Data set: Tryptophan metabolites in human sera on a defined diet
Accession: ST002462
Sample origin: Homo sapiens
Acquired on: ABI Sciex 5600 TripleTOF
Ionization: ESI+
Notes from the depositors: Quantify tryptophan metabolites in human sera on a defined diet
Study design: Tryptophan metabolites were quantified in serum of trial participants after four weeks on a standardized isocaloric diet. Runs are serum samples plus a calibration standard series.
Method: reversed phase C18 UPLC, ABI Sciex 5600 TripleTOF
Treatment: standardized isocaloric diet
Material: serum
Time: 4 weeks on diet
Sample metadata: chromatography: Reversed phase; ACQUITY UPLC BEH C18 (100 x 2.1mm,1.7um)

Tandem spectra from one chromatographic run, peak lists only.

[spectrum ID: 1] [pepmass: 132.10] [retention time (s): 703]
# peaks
55.90 [943],
62.90 [1000],
62.95 [786],
71.89 [458],
72.90 [846],
72.91 [154],
87.97 [338],
90.89 [172],
90.94 [344]
$$$$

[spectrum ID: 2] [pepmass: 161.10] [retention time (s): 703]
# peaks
55.03 [161],
55.91 [81],
57.90 [578],
65.01 [350],
69.04 [180],
74.90 [376],
84.92 [1000],
91.01 [207],
115.00 [233]
$$$$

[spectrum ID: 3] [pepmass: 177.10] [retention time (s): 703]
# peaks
55.91 [602],
65.00 [59],
71.89 [372],
72.90 [1000],
77.00 [64],
79.02 [130],
96.92 [757],
117.88 [954],
148.95 [536]
$$$$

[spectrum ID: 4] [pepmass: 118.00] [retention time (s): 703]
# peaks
55.91 [498],
56.91 [123],
57.03 [89],
58.04 [838],
59.04 [159],
59.90 [366],
71.89 [188],
72.90 [1000],
76.90 [104],
118.03 [402]
$$$$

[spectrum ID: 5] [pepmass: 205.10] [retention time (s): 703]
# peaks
57.04 [207],
83.01 [1000]
$$$$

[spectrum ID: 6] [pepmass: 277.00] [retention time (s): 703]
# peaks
77.00 [920],
91.02 [1000]
$$$$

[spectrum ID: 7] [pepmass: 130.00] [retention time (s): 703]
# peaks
56.02 [245],
84.00 [1000],
110.92 [172]
$$$$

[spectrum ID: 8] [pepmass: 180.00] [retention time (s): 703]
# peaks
57.90 [1000]
$$$$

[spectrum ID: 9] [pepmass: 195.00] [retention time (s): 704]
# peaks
77.00 [1000],
79.02 [324],
91.01 [174],
95.01 [267],
120.97 [100],
165.00 [469]
$$$$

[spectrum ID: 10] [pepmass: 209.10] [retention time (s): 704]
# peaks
72.90 [178],
132.83 [160],
132.84 [461],
149.84 [1000],
164.99 [45],
167.84 [203]
$$$$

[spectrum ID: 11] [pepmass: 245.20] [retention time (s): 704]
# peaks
55.03 [1000],
67.02 [368],
79.02 [799],
81.03 [809],
82.03 [814],
93.02 [433],
131.02 [771],
150.06 [275],
195.07 [627]
$$$$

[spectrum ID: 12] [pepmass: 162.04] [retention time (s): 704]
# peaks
57.91 [1000],
72.90 [449],
84.92 [323],
98.91 [523],
162.05 [892]
$$$$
